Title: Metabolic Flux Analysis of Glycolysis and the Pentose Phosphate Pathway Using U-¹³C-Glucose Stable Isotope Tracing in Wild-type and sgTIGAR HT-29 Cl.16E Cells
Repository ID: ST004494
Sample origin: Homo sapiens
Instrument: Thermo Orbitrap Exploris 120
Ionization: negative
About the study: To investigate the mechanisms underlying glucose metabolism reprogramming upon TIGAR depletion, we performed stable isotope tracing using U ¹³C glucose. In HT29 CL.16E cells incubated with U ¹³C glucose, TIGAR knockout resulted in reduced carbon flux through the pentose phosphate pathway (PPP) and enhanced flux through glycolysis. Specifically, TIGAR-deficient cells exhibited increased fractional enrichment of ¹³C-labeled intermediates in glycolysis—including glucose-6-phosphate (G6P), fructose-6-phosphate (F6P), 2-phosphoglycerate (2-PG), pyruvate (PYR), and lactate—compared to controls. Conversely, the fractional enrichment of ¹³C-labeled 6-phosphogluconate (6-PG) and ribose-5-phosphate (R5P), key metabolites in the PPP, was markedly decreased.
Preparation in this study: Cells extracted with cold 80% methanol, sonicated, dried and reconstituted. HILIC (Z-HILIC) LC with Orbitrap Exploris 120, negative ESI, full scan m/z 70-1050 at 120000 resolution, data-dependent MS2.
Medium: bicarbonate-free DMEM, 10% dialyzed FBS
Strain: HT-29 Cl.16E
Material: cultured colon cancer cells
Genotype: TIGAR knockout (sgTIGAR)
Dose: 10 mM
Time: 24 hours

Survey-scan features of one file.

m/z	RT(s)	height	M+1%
292.0665	324	7.2e5	-
137.0277	324	5.6e5	-
290.0598	324	5.5e5	-
115.9207	324	4.9e5	-
117.0298	324	4.4e5	-
127.9720	324	3.6e5	-
353.0559	324	3.2e5	-
273.9812	324	1.9e5	-
133.0522	324	1.9e6	-
294.0732	324	1.6e6	-
293.0699	324	1.4e6	-
295.0766	324	9.1e5	-
291.0632	324	8.5e5	-
338.0371	324	3.4e5	-
337.0338	324	3.0e5	-
145.9826	324	2.9e5	-
316.0552	324	2.6e5	-
289.0564	324	2.2e5	-
154.9986	324	2.1e5	-
315.0518	324	3.0e5	-
157.0222	324	2.3e5	-
339.0403	324	2.1e5	-
335.0270	324	2.0e5	-
99.9258	324	2.0e5	-
158.0256	324	1.9e5	-
220.0179	325	5.7e5	-
221.0212	325	5.6e5	-
219.0145	325	2.3e5	-
272.0541	325	1.9e5	-
315.1416	325	1.9e5	-
120.0316	325	1.9e5	-
307.1148	325	1.2e6	13
265.0331	325	1.2e6	-
240.0287	325	3.2e5	-
239.0253	325	3.0e5	-
217.0078	325	2.1e5	-
331.0555	325	4.8e5	-
92.0345	325	4.2e5	-
328.0454	325	2.6e5	-
330.0522	325	3.7e5	-
280.1038	325	3.2e5	13
644.2447	326	6.2e5	16
647.2547	326	4.3e5	15
653.2749	326	3.4e5	-
654.2782	326	3.2e5	-
655.2816	326	1.5e6	2
154.0622	326	5.2e5	9
357.1039	326	4.6e5	12
737.2848	326	1.9e5	-
78.9590	326	4.0e5	-
239.0398	326	2.2e5	-
225.0993	327	1.7e6	11
92.0345	327	4.1e5	-
310.0770	327	3.0e5	15
146.9660	328	1.7e6	-
243.0623	328	3.0e5	12
284.0332	328	3.2e5	-
257.0779	328	2.2e5	14
199.0555	329	6.2e5	-
92.0345	329	4.3e5	-
334.1257	329	4.6e5	14
342.1524	329	2.0e5	15
116.9286	330	7.5e5	-
305.0231	331	4.1e5	10
223.0200	331	2.8e5	-
116.9725	331	2.6e5	-
143.9915	331	6.0e5	3
387.0262	331	2.9e5	-
410.9874	331	1.9e5	-
146.9660	331	1.9e6	-
194.9059	333	1.2e6	-
174.0408	333	7.4e5	10
176.0475	333	5.1e5	-
179.0577	333	4.2e5	-
180.0609	333	3.7e5	-
178.0542	333	3.6e5	-
78.9590	333	3.5e5	-
88.0404	333	2.4e5	-
174.0164	333	6.8e5	-
119.0261	334	1.9e6	-
73.0295	334	1.8e6	-
75.0362	334	1.3e6	-
74.0329	334	5.8e5	-
103.0222	334	5.4e5	-
99.0088	334	2.6e5	9
96.9696	334	3.3e5	-
343.0911	335	5.8e5	11
258.0385	335	3.8e5	-
171.0064	335	3.0e5	-
261.0485	335	2.3e5	-
195.0331	335	8.4e5	-
197.0398	335	6.5e5	-
273.9417	335	5.0e5	-
201.0255	335	1.8e6	7
193.0264	335	1.5e6	-
234.0287	335	7.1e5	-
134.8947	335	6.8e5	-
168.9894	335	3.4e5	-
216.0181	335	3.3e5	-
748.0948	335	2.6e5	-
333.9539	335	2.1e5	-
639.0931	335	6.5e5	70
663.0820	335	4.2e5	-
641.6017	335	3.5e5	-
664.0854	335	3.4e5	46
158.9391	335	2.6e5	-
579.1219	335	2.4e5	-
660.0844	335	2.3e5	-
745.0849	335	2.3e5	-
650.5858	335	2.0e5	-
610.0873	336	8.8e5	-
306.5470	336	8.1e5	-
309.0553	336	8.1e5	-
507.0905	336	7.3e5	-
92.0345	336	6.3e5	-
719.0429	336	5.9e5	43
309.5571	336	5.4e5	-
722.0529	336	5.1e5	-
197.0398	336	4.5e5	-
700.1054	336	4.5e5	22
628.0562	336	4.4e5	35
699.1016	336	3.9e5	-
714.0261	336	3.3e5	-
308.5536	336	3.0e5	-
653.5951	336	2.8e5	65
174.9884	336	2.6e5	-
647.0737	336	2.4e5	-
113.0267	336	2.4e5	-
723.1036	336	2.4e5	-
698.0985	336	2.2e5	-
961.1476	336	2.0e5	116
653.0934	336	2.0e5	-
636.0829	336	1.9e6	22
203.0866	336	1.7e6	-
310.5604	336	1.2e6	-
310.0587	336	1.1e6	-
201.0710	336	1.1e6	15
640.0962	336	7.1e5	-
635.0794	336	6.9e5	-
633.0731	336	5.7e5	-
634.0764	336	5.7e5	-
203.0231	336	4.5e5	-
643.6080	336	4.4e5	-
111.0200	336	4.0e5	-
666.0922	336	3.9e5	-
216.9846	336	3.8e5	-
114.0301	336	3.5e5	-
659.0811	336	3.3e5	-
697.0950	336	3.0e5	-
652.0912	336	3.0e5	52
654.5987	336	2.7e5	53
657.0742	336	2.5e5	48
136.8917	336	2.5e5	-
692.0782	336	2.3e5	-
499.0639	336	2.2e5	-
306.0452	336	2.2e5	-
193.9033	336	2.0e5	-
172.0008	336	1.4e6	-
78.9590	336	1.2e6	-
191.0197	336	1.1e6	19
196.8949	336	8.1e5	-
642.6048	336	4.8e5	-
665.0882	336	4.6e5	-
290.0653	336	3.1e5	-
168.9812	336	3.0e5	-
578.1191	336	2.8e5	-
726.1140	336	2.6e5	-
718.0864	336	2.4e5	-
724.1064	336	2.2e5	-
725.1104	336	2.2e5	-
640.5975	336	2.1e5	-
637.5872	336	2.0e5	-
816.1153	336	2.0e5	58
178.8843	336	2.0e5	-
662.0789	336	1.9e5	-
179.8921	336	1.9e5	-
194.0298	337	3.9e5	-
112.0122	337	3.7e5	-
180.9000	337	3.7e5	-
116.0256	337	3.0e5	-
658.0635	337	2.5e5	-
386.9651	337	1.9e5	-
746.0881	337	1.9e5	-
196.0365	337	1.1e6	-
113.0155	337	4.2e5	-
105.0378	337	4.2e5	-
417.9863	337	3.9e5	-
114.0188	337	3.7e5	-
418.9895	337	3.5e5	-
115.0222	337	3.5e5	-
747.0916	337	3.1e5	-
408.0011	337	2.7e5	-
104.0345	337	2.0e5	-
308.0759	337	1.2e6	-
306.0692	337	2.6e5	-
150.0310	337	1.9e5	-
116.9286	337	5.9e5	-
133.0143	337	3.2e5	-
194.9058	338	1.3e6	-
300.0490	338	3.6e5	-
146.9660	338	8.7e5	-
341.0462	338	1.2e6	36
340.0429	338	8.6e5	-
343.0530	338	5.5e5	-
317.0578	338	5.5e5	-
639.1360	338	5.0e5	-
638.1327	338	4.8e5	-
133.0143	338	4.8e5	-
640.1393	338	4.4e5	-
137.0277	338	3.6e5	-
661.1183	338	3.2e5	-
641.1426	338	3.2e5	34
660.1149	338	3.1e5	-
637.1293	338	2.3e5	-
683.1005	338	2.2e5	-
135.0210	338	2.2e5	-
422.0461	339	2.9e5	-
662.1215	339	2.7e5	69
143.9914	339	2.2e5	-
682.0970	339	2.0e5	-
272.8832	339	1.9e5	-
423.0494	339	3.7e5	-
151.0433	339	4.6e5	-
133.0328	339	4.2e5	-
195.9058	339	2.0e5	-
116.9286	340	5.7e5	-
168.0431	340	5.6e5	6
146.9660	340	1.3e6	-
134.0361	340	9.4e5	-
143.9915	340	3.2e5	-
154.0622	340	2.6e5	-
203.0231	340	2.3e5	-
129.0194	340	3.5e5	13
152.0467	341	1.7e6	-
151.0433	341	1.0e6	-
133.0328	341	7.1e5	-
168.0431	341	6.7e5	5
147.0299	341	6.0e5	-
149.0366	341	5.5e5	-
150.0400	341	4.0e5	-
131.0261	341	3.3e5	-
366.9908	341	3.1e5	-
132.0294	341	2.6e5	-
136.0243	341	4.6e5	-
282.9577	341	3.1e5	-
135.0210	341	2.8e5	-
115.0037	341	2.0e5	-
193.0264	341	1.5e6	-
191.0198	341	1.5e6	-
196.0365	341	1.0e6	-
113.0155	341	3.8e5	-
96.9602	341	1.6e6	-
168.9812	341	4.0e5	-
456.0282	341	3.7e5	-
453.0182	341	3.1e5	-
136.0074	341	2.6e5	-
232.0130	341	2.4e5	-
554.0053	341	2.0e5	-
627.2673	341	1.9e5	-
202.9689	342	9.7e5	-
431.0293	342	8.4e5	-
432.0329	342	7.4e5	-
433.0361	342	4.6e5	41
426.0127	342	3.9e5	-
178.9222	342	2.6e5	-
280.0616	342	8.5e5	-
232.9024	342	5.4e5	-
830.3051	342	4.5e5	-
244.0404	342	2.5e5	-
390.9003	342	2.0e6	-
98.9739	342	1.7e6	-
196.9507	342	8.6e5	-
174.9469	342	7.7e5	-
586.8540	342	7.2e5	-
197.0398	342	6.6e5	-
318.9198	342	4.1e5	-
258.9265	342	3.1e5	-
732.7218	342	2.5e5	-
474.8127	342	2.3e5	-
218.9327	342	2.2e5	-
428.8562	342	2.2e5	-
822.2783	342	2.0e5	-
782.8079	342	1.9e5	-
316.8690	342	1.8e6	-
488.8773	342	1.0e6	-
397.8897	342	4.8e5	-
338.9888	342	4.4e5	-
298.8582	342	3.7e5	-
684.8309	342	3.1e5	-
74.0248	342	3.0e5	-
296.8823	342	2.4e5	-
398.8861	343	1.9e6	-
436.8279	343	1.6e6	-
296.8948	343	8.5e5	-
534.8048	343	6.4e5	-
202.9323	343	6.2e5	-
88.9880	343	2.1e5	-
412.8822	343	1.7e6	-
412.8697	343	1.1e6	-
201.0710	343	8.9e5	21
330.8794	343	5.5e5	-
160.9297	343	3.6e5	-
610.7996	343	3.6e5	-
420.8681	343	3.3e5	-
120.0316	343	2.5e5	-
848.7534	343	2.2e5	-
654.7635	343	2.2e5	-
458.8098	343	2.2e5	-
652.7555	343	2.0e5	-
279.9492	343	1.9e5	-
260.9391	343	4.6e5	-
706.8128	343	4.4e5	-
608.8362	343	3.4e5	-
178.9727	343	3.2e5	-
394.8592	343	2.3e5	-
254.9133	344	9.6e5	-
510.8590	344	5.4e5	-
556.7868	344	4.2e5	-
804.7898	344	3.0e5	-
518.8448	344	2.8e5	-
300.9093	344	2.6e5	-
356.8615	344	2.5e5	-
344.0055	344	2.5e5	-
676.7455	344	2.4e5	-
527.0001	344	2.0e5	-
554.7790	344	2.1e5	-
630.8183	344	8.7e5	-
728.7955	344	4.5e5	-
464.9677	344	2.5e5	-
296.8694	344	2.2e5	-
581.8291	344	1.9e5	-
197.8950	345	1.6e6	-
193.0264	345	1.4e6	-
234.0286	345	1.2e6	-
434.8517	345	3.2e5	-
826.7719	345	2.8e5	-
188.9533	345	2.3e5	-
532.8288	345	2.1e5	-
434.8641	345	1.6e6	-
336.8874	345	1.4e6	-
318.8768	345	6.4e5	-
532.8410	345	1.2e6	-
194.9004	345	7.8e5	-
198.8933	345	4.6e5	-
265.1479	345	4.4e5	23
179.8844	345	2.9e5	-
545.0706	345	2.5e5	49
548.8153	345	2.0e5	-
548.0808	345	3.4e5	-
750.7773	345	3.3e5	-
547.0777	346	2.9e5	-
450.8381	346	3.2e5	-
622.1702	346	8.8e5	-
152.9863	346	7.9e5	-
293.0983	346	5.2e5	-
137.0276	346	5.1e5	-
301.9993	346	2.1e5	-
301.1251	347	2.0e6	-
632.2037	347	1.8e6	7
631.2003	347	1.8e6	-
391.0751	347	1.3e6	13
621.1668	347	1.3e6	-
397.0951	347	1.1e6	-
290.0882	347	1.0e6	11
613.1399	347	1.0e6	22
618.1566	347	7.6e5	51
623.1734	347	7.4e5	-
620.1634	347	7.3e5	-
398.0985	347	6.9e5	-
616.1500	347	5.9e5	28
652.8005	347	5.7e5	-
628.1902	347	4.7e5	-
299.1184	347	4.3e5	-
627.1869	347	4.2e5	-
300.1216	347	2.7e5	-
322.0446	347	2.6e5	-
302.0518	347	2.4e5	-
327.0613	347	2.2e5	-
296.9825	347	2.1e5	-
330.0714	347	2.0e5	-
96.9602	347	1.8e6	-
193.0264	347	1.1e6	-
135.0209	347	3.3e5	-
381.0914	347	2.8e5	-
352.8612	347	2.2e5	-
433.1060	347	7.8e5	-
554.8230	347	7.7e5	-
456.8462	347	6.5e5	-
168.9893	347	3.2e5	-
298.9892	347	2.1e5	-
674.7829	348	3.2e5	-
772.7598	348	2.3e5	-
296.8201	348	2.0e5	30
203.0229	348	1.9e5	-
117.0104	348	9.6e5	-
576.8050	348	3.0e5	-
141.0170	348	1.5e6	-
247.0320	348	3.7e5	-
411.0218	348	1.1e6	-
168.9812	348	7.1e5	-
